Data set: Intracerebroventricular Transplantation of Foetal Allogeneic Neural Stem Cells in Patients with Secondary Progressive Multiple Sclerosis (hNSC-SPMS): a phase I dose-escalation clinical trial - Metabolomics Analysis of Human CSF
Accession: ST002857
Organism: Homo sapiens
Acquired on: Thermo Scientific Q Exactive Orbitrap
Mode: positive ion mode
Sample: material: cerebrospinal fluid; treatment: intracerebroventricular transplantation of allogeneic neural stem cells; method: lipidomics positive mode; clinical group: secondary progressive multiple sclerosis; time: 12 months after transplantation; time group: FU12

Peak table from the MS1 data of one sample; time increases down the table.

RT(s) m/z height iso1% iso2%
23 250.9489 1.2e6 - -
23 477.0307 9.7e5 - -
23 784.9771 9.3e5 - -
23 366.9752 9.0e5 - -
23 332.9518 8.3e5 - -
23 308.9333 7.4e5 - -
23 144.9847 6.8e5 - -
23 144.9273 6.3e5 - -
23 641.0365 6.3e5 - -
23 434.9179 6.1e5 - -
23 496.9579 5.9e5 - -
23 414.9548 5.7e5 - -
23 270.9120 5.4e5 - -
23 146.0188 5.4e5 - -
23 390.9104 5.4e5 - -
23 398.9235 5.1e5 - -
23 242.9617 5.0e5 - -
23 308.9076 4.8e5 - -
23 480.9268 4.6e5 - -
23 620.8884 4.3e5 - -
23 644.9323 4.1e5 - -
23 472.9136 4.0e5 - -
23 723.0393 3.9e5 - -
23 562.9298 3.7e5 - -
23 254.9826 3.2e5 - -
23 633.1496 3.0e5 59 -
23 554.9168 3.0e5 - -
24 316.9206 6.2e5 - -
24 265.0352 3.6e5 - -
25 263.0560 4.1e6 - -
25 264.0546 5.2e5 - -
25 560.1316 4.3e5 - -
25 191.0766 3.5e5 - -
27 282.2036 3.0e5 - -
27 575.1046 2.9e5 50 39
28 329.0066 1.2e6 - -
29 473.2640 1.9e7 29 5
29 453.1667 1.9e7 27 6
29 437.1929 1.6e7 25 -
29 415.2109 1.2e7 27 4
29 867.3701 2.1e6 48 19
29 432.2376 2.0e6 29 3
29 247.0037 9.9e5 13 15
29 852.3996 5.4e5 - -
29 411.0097 5.2e5 22 -
29 262.9815 3.8e5 - -
29 281.1380 3.5e5 - -
30 493.0126 5.2e5 25 -
30 575.0156 3.1e5 24 -
37 344.9841 6.0e5 - -
38 413.0726 5.2e5 30 18
38 429.0467 3.0e5 30 23
40 263.0559 3.4e6 - -
40 285.0378 4.9e5 - -
41 264.0553 4.2e5 9 -
41 265.0528 3.5e5 - -
41 323.0644 3.3e5 28 21
46 223.0634 2.1e7 - -
46 337.0744 1.9e7 24 13
46 297.0821 8.6e6 - -
46 299.0613 4.8e6 - -
46 225.0426 4.4e6 - -
46 224.0624 2.7e6 8 7
46 353.0483 2.7e6 22 20
46 315.0925 2.4e6 - -
46 283.1208 2.2e6 - -
46 225.0601 2.2e6 5 -
46 341.1081 2.2e6 20 13
46 298.0814 1.6e6 - -
46 281.0505 1.6e6 - -
46 227.0218 1.6e6 - -
46 248.0585 1.3e6 - -
46 332.1191 1.3e6 - -
46 264.0899 1.2e6 - -
46 299.0785 1.2e6 12 5
46 250.0378 1.1e6 - -
46 285.1001 9.8e5 - -
46 322.0772 9.7e5 19 12
46 300.0604 9.5e5 - -
46 229.0011 8.6e5 - -
46 301.0580 6.8e5 - -
46 226.0417 6.2e5 7 -
46 287.0793 5.7e5 - -
46 252.0171 5.4e5 - -
46 269.0687 4.9e5 - -
46 227.0393 4.7e5 - -
46 316.0918 4.5e5 - -
46 267.0895 4.4e5 - -
46 207.0315 4.3e5 - -
46 359.0561 3.9e5 20 -
46 282.0498 3.0e5 - -
46 289.0586 3.0e5 - -
46 317.0892 2.9e5 - -
46 283.0302 2.9e5 - -
47 453.1667 8.8e6 26 6
47 867.3700 1.1e6 53 20
47 851.3960 5.6e5 55 17
48 473.2640 2.2e7 29 5
48 415.2108 1.6e7 26 4
48 432.2375 2.7e6 26 4
